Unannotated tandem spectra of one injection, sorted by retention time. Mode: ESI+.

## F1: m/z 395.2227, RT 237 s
84.0808,5 95.0150,9 149.0615,9 231.1280,5 319.2267,5 377.2241,6 379.2339,6 380.2252,5 393.2263,8 395.2235,100

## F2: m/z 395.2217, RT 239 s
77.0069,7 95.0143,5 149.0581,4 157.1024,8 377.2125,4 395.2210,100

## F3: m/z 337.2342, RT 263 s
101.9501,80 137.9734,21 179.9641,40 197.9748,63 215.9850,100 279.1525,20 308.0917,82 323.2390,41 335.1778,19 335.2189,60

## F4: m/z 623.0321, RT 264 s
331.9535,11 393.9713,22 413.9755,13 415.9726,13 455.9871,15 475.9924,21 477.9891,37 540.0052,98 558.0164,32 623.0325,100

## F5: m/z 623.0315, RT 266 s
393.9708,16 413.9768,11 415.9737,13 455.9871,20 475.9935,23 477.9902,35 540.0065,87 541.0082,10 558.0168,32 623.0316,100

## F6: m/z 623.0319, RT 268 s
393.9714,19 413.9774,11 415.9713,12 455.9883,16 475.9940,20 477.9887,34 540.0065,92 541.0080,11 558.0162,32 623.0325,100

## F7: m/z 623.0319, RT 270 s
331.9546,10 393.9706,13 413.9761,11 415.9730,12 455.9862,14 475.9943,19 477.9882,31 540.0062,86 558.0165,31 623.0332,100

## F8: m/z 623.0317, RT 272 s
393.9697,17 413.9773,12 415.9737,14 455.9891,15 475.9937,18 477.9896,35 540.0058,86 541.0082,9 558.0173,32 623.0323,100

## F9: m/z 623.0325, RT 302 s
393.9718,18 413.9766,12 415.9707,13 455.9880,17 475.9938,21 477.9902,36 540.0058,90 541.0098,9 558.0161,33 623.0320,100

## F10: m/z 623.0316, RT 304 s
331.9540,12 393.9700,18 413.9792,16 415.9721,13 455.9868,22 475.9928,23 477.9898,36 540.0061,93 558.0161,37 623.0312,100

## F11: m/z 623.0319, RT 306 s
393.9711,16 413.9767,10 415.9710,11 455.9873,16 475.9945,19 477.9900,29 540.0060,79 541.0075,10 558.0164,30 623.0329,100

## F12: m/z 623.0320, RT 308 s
393.9703,18 413.9781,12 415.9732,11 455.9864,14 475.9927,22 477.9883,36 540.0060,89 541.0079,10 558.0168,30 623.0320,100

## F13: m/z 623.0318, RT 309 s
393.9723,18 413.9777,15 415.9703,11 455.9875,15 475.9937,17 477.9895,39 540.0058,87 541.0100,10 558.0161,31 623.0319,100

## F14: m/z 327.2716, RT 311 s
61.0129,8 77.0060,60 95.0163,100 95.0851,7 113.0269,13 117.0342,12 121.0298,11 131.0523,11 309.2585,15 327.2704,31

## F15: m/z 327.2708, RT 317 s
77.0060,77 95.0164,100 97.0992,6 113.0265,12 117.0359,20 121.0316,6 131.0540,12 145.0667,6 147.0861,7 309.2641,11

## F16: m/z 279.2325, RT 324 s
95.0503,5 95.0840,7 121.0296,6 121.1018,6 124.0878,4 149.0235,100 150.0282,17 178.0782,4 191.0842,4 279.2307,19

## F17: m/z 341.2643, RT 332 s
77.0052,11 93.0711,5 95.0161,7 105.0335,5 107.0875,5 169.0693,5 282.2839,7 323.2423,13 339.2308,5 341.2656,100

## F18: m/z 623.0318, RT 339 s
393.9705,17 413.9743,11 415.9729,11 455.9864,15 475.9929,17 477.9884,32 540.0059,80 541.0080,9 558.0161,31 623.0314,100

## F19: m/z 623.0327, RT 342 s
393.9687,17 413.9760,13 415.9703,12 455.9880,19 475.9926,19 477.9894,34 540.0062,88 541.0090,10 558.0168,30 623.0321,100

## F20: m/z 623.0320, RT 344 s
393.9705,18 413.9761,7 415.9725,12 455.9875,14 475.9937,19 477.9899,30 540.0067,91 541.0079,10 558.0157,30 623.0327,100

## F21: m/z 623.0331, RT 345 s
331.9544,10 393.9697,19 413.9760,10 415.9716,13 455.9878,19 475.9960,19 477.9903,31 540.0060,85 558.0162,32 623.0327,100

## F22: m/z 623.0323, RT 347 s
331.9536,11 393.9697,16 413.9776,11 415.9733,13 455.9874,11 475.9924,22 477.9904,36 540.0064,92 558.0165,33 623.0313,100

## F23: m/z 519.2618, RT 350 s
212.9938,3 235.2075,3 239.1156,3 307.1118,3 363.1723,8 475.3006,6 475.3275,5 517.2520,4 517.3831,11 519.2619,100

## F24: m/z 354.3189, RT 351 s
61.0117,59 93.0379,36 95.0166,42 99.0627,100 105.0353,41 113.0783,42 117.0714,65 131.0920,52 135.0849,38 147.0832,52

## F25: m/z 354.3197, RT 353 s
61.0109,65 75.0274,100 79.0210,52 88.0775,44 93.0357,46 95.0176,56 97.0464,96 99.0630,46 117.0720,100 129.0749,48

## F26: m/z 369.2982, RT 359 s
113.0782,5 121.0293,5 147.0797,5 152.9981,5 168.9858,5 221.1514,5 237.1123,6 285.0129,13 369.2997,100

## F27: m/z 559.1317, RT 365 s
223.0652,12 225.0603,16 226.0475,11 287.0083,10 300.0597,12 301.0595,16 357.0706,16 358.0742,7 519.2593,16 559.1305,100

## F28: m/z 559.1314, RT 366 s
223.0647,13 224.0626,8 225.0574,15 240.1597,6 287.0100,9 299.0629,7 300.0621,8 301.0603,21 357.0669,17 559.1324,100

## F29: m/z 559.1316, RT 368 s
223.0619,9 225.0555,10 226.0434,7 227.0423,8 240.1566,8 287.0085,11 299.0628,11 301.0595,13 357.0692,17 559.1324,100

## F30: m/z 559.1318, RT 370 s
223.0647,12 224.0654,7 225.0440,10 285.0064,8 287.0100,15 299.0652,10 301.0587,15 356.0695,6 357.0691,16 559.1321,100

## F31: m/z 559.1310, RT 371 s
107.9673,8 223.0632,9 225.0556,10 287.0071,9 299.0638,10 300.0646,9 301.0602,9 357.0618,16 519.2595,8 559.1321,100

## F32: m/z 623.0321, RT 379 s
393.9720,18 413.9782,12 415.9731,12 455.9872,18 475.9937,18 477.9903,34 540.0052,86 541.0082,10 558.0161,32 623.0318,100

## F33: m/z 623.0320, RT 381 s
331.9523,9 393.9702,18 413.9761,12 415.9728,11 455.9877,15 475.9936,16 477.9885,32 540.0064,85 558.0161,31 623.0317,100

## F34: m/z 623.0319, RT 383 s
393.9705,19 413.9772,15 415.9737,12 455.9900,15 475.9924,20 477.9899,39 540.0059,88 541.0117,11 558.0169,33 623.0316,100

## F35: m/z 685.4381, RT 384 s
171.0182,5 239.0936,5 353.2849,27 354.2902,14 355.0695,6 500.8868,5 643.5811,7 644.5861,6 683.4523,6 685.4385,100

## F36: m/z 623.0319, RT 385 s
331.9550,10 393.9704,16 413.9763,11 415.9724,11 455.9872,15 475.9954,18 477.9896,35 540.0059,79 558.0168,28 623.0322,100

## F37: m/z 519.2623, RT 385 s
107.9663,5 123.0409,5 237.1093,5 359.7880,5 360.2909,5 475.3019,12 476.3071,6 517.3840,8 517.4264,7 519.2611,100

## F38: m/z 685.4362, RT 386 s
171.0161,6 237.1098,7 353.2848,17 354.2892,6 361.2858,6 368.7858,5 369.2932,8 369.7871,7 391.3156,5 685.4362,100

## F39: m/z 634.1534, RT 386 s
123.0402,6 223.0634,13 224.0636,6 225.0572,7 300.0694,10 301.0601,12 302.0580,8 356.0701,7 357.0643,8 634.1514,100

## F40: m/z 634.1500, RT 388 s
225.0601,7 286.0124,7 299.0647,7 300.0635,9 301.0612,7 356.0667,10 357.0713,15 358.0687,11 631.4432,7 634.1525,100

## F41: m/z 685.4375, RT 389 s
123.0439,5 221.1557,4 311.1535,4 353.2858,28 354.2862,7 368.7931,9 369.7883,7 643.5845,5 683.4597,4 685.4370,100

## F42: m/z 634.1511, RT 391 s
224.0666,6 225.0614,6 226.0623,5 287.0079,5 301.0612,8 355.0673,6 356.0729,8 357.0689,13 358.0699,11 634.1516,100

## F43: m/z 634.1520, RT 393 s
223.0618,10 224.0667,8 287.0058,7 299.0596,8 301.0594,13 355.0726,6 357.0679,18 358.0678,15 631.4942,7 634.1525,100

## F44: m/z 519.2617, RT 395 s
107.9667,6 176.0673,5 223.0200,5 359.2797,6 359.7818,6 368.7883,6 475.3102,16 517.3834,5 517.4199,7 519.2619,100

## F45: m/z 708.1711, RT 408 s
223.0634,5 287.0111,5 300.0668,6 301.0602,7 355.0723,5 356.0688,6 357.0680,13 358.0709,7 361.0272,5 708.1702,100

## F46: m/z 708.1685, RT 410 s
223.0631,7 224.0637,4 287.0101,4 299.0620,5 355.0660,5 356.0725,9 357.0687,11 358.0673,10 371.1033,4 708.1705,100

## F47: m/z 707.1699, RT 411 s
223.0644,12 299.0624,13 300.0634,8 301.0601,11 355.0703,15 356.0709,11 357.0687,23 359.0299,8 361.0270,10 707.1685,100

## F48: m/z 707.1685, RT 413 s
223.0635,9 285.0105,8 299.0620,13 301.0598,12 355.0715,10 356.0706,12 357.0688,18 359.0292,9 361.0245,8 707.1688,100

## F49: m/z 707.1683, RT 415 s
223.0615,9 299.0624,13 300.0634,7 301.0606,8 355.0708,14 356.0710,11 357.0683,21 359.0283,7 361.0252,10 707.1683,100

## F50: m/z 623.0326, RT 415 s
331.9522,11 393.9702,15 413.9770,14 455.9893,19 475.9920,18 477.9892,35 540.0065,88 541.0067,13 558.0181,33 623.0316,100

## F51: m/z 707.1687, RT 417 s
223.0634,10 299.0638,13 300.0647,8 301.0606,12 355.0701,13 356.0703,12 357.0679,16 359.0273,8 361.0297,8 707.1691,100

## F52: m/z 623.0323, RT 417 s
331.9538,9 393.9701,11 413.9768,9 415.9715,9 455.9871,13 475.9929,15 477.9899,28 540.0049,77 558.0167,26 623.0330,100

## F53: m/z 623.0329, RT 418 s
331.9545,10 393.9689,14 415.9724,10 455.9872,15 475.9933,21 477.9890,36 540.0058,80 541.0063,11 558.0158,28 623.0322,100

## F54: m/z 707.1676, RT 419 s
225.0662,9 287.0115,9 299.0674,20 301.0619,21 355.0675,10 356.0677,14 357.0687,20 361.0318,12 551.3301,12 707.1675,100

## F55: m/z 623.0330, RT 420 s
393.9698,17 413.9770,12 415.9718,14 455.9853,17 475.9945,17 477.9911,33 540.0068,89 541.0060,10 558.0159,26 623.0320,100

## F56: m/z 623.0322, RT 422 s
331.9534,10 393.9715,16 413.9778,12 455.9875,14 475.9944,20 477.9898,38 540.0052,100 541.0103,12 558.0161,34 623.0320,98

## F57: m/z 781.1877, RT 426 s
223.0649,13 299.0627,18 300.0653,11 301.0598,14 355.0708,20 356.0701,19 357.0686,28 359.0272,12 361.0259,14 781.1888,100

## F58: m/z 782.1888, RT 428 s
124.0869,8 299.0613,7 301.0623,10 355.0698,11 356.0707,13 357.0692,18 358.0698,8 361.0279,8 373.0956,7 782.1877,100

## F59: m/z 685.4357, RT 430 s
107.9672,1 123.0420,1 196.9961,1 385.1886,1 519.2603,1 683.3621,1 683.4356,1 685.4360,100

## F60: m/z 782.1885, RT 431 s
299.0649,9 301.0583,5 355.0720,10 356.0703,9 357.0688,14 358.0679,8 359.0280,5 360.0310,5 361.0284,7 782.1891,100

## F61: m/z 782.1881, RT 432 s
299.0632,7 301.0606,5 355.0719,9 356.0698,9 357.0686,17 358.0688,8 359.0291,6 361.0269,6 373.0999,6 782.1884,100

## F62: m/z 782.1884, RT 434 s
223.0651,7 299.0625,9 301.0613,8 355.0685,11 356.0734,12 357.0668,12 358.0673,8 361.0263,10 373.1003,9 782.1874,100

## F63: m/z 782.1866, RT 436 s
124.0861,14 299.0630,10 300.0599,7 301.0566,8 356.0710,12 357.0662,21 358.0663,8 361.0276,9 551.3315,7 782.1897,100

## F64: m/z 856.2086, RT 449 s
223.0628,14 299.0644,18 300.0620,14 355.0706,36 356.0708,24 357.0684,47 358.0670,28 359.0305,16 361.0246,19 856.2073,100

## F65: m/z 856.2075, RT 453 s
299.0654,12 300.0635,14 301.0618,15 355.0718,30 356.0717,25 357.0675,36 358.0669,17 361.0276,14 373.0988,14 856.2060,100

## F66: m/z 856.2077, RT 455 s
299.0637,36 301.0616,24 355.0688,44 356.0695,33 357.0692,48 358.0683,27 360.0282,25 361.0251,22 371.1014,24 856.2071,100

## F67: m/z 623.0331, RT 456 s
393.9673,12 413.9779,11 415.9730,17 455.9904,17 475.9894,19 477.9873,38 540.0065,100 541.0095,15 558.0166,31 623.0322,95

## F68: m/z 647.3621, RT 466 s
107.9682,5 176.0650,6 184.8916,5 295.1593,5 559.5155,4 608.4178,36 609.4286,14 645.4981,6 645.5518,6 647.3643,100

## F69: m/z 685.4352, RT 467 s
647.3570,2 685.4352,100

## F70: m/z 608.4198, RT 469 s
104.9938,3 107.9665,2 123.0452,2 176.0639,1 219.1701,2 277.1362,1 295.1485,2 339.1505,2 605.4291,4 608.4213,100

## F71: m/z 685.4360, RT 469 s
647.3639,2 683.4297,1 685.4357,100

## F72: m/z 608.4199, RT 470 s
104.9947,1 107.9659,3 123.0426,3 176.0646,3 317.2127,1 337.1260,2 423.2142,1 605.4203,3 606.4107,2 608.4207,100

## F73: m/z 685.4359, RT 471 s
647.3603,1 685.4364,100

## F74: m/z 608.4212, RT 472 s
176.0654,4 201.8770,3 264.1613,3 271.1191,5 311.1476,3 563.9382,3 605.3866,4 605.4266,3 606.4241,4 608.4215,100

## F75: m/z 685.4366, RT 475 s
685.4360,100 685.5527,1 685.5898,1

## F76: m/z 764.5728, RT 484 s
101.0684,9 102.1283,100 351.1797,5 607.3864,5 685.4362,51 686.4383,18 761.4183,11 761.4787,5 762.4608,5 762.6015,5

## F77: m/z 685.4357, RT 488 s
685.4357,100

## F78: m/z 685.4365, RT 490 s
685.4359,100

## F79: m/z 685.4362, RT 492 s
685.4361,100

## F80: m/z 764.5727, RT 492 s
100.1115,5 101.0707,3 102.1278,100 103.1310,6 607.3947,3 663.4584,3 685.4362,100 686.4393,32 687.4423,4 761.4233,4

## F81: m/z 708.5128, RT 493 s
439.2064,14 495.2672,65 496.2702,27 551.3295,100 552.3293,37 607.3940,83 608.3941,46 609.3972,13 663.4517,71 664.4537,35

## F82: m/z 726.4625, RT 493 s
685.4357,100 686.4394,48 687.4424,10 688.4483,2 703.4461,1

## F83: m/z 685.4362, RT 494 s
685.4359,100

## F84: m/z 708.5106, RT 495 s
439.2037,15 495.2644,82 496.2719,24 551.3289,96 552.3329,36 607.3920,100 608.3963,43 609.4012,14 663.4540,60 664.4557,36

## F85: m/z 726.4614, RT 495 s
685.4355,100 686.4392,47 687.4424,11 688.4442,2 703.4468,1

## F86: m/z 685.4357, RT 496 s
685.4357,100

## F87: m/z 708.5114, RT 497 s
495.2648,71 496.2681,23 551.3284,100 552.3321,45 607.3903,89 608.3961,52 609.3955,10 663.4554,79 664.4601,44 665.4666,8

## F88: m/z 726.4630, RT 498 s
685.4359,100 686.4396,48 687.4423,11 688.4471,2 703.4464,1

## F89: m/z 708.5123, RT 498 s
495.2687,69 496.2730,24 551.3287,89 552.3296,42 607.3923,100 608.3970,46 609.3962,12 663.4540,64 664.4608,34 665.4604,12

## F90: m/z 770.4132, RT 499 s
685.4353,100 686.4393,48 687.4430,12 688.4488,1 703.4435,2 767.6050,2

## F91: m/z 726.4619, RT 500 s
685.4364,100 686.4399,47 687.4431,11 688.4459,2 703.4471,1

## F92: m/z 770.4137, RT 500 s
102.1277,2 685.4363,100 686.4406,44 687.4442,13 688.4492,2 703.4493,1 726.4696,1

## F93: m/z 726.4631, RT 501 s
685.4364,100 686.4402,48 687.4426,10 688.4454,2 703.4457,1

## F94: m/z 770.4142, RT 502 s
104.9922,1 110.0601,1 685.4368,100 686.4404,49 687.4416,13 688.4513,2 703.4444,1 704.4537,1 726.4628,1

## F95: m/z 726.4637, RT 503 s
685.4368,100 686.4402,48 687.4432,11 688.4468,2 703.4450,1

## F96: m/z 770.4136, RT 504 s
110.0613,2 495.2700,1 685.4362,100 686.4391,53 687.4443,11 688.4512,2 704.4458,1 767.5988,1 767.6469,1

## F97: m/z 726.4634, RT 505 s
685.4363,100 686.4399,48 687.4434,11 688.4463,2 703.4453,1

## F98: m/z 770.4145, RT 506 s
102.1276,3 175.0372,1 664.4619,1 685.4355,100 686.4409,53 687.4451,13 688.4371,2 703.4462,3 767.6448,1 768.6400,1

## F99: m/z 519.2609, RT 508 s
107.9657,3 176.0627,4 517.2425,3 517.3752,9 519.2606,100

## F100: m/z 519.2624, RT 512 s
123.0424,4 162.0481,4 182.0562,4 237.1039,4 265.1069,3 333.1655,3 336.9963,4 517.2662,6 517.3719,11 519.2631,100

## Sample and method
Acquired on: impact HD
Run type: blank
Study: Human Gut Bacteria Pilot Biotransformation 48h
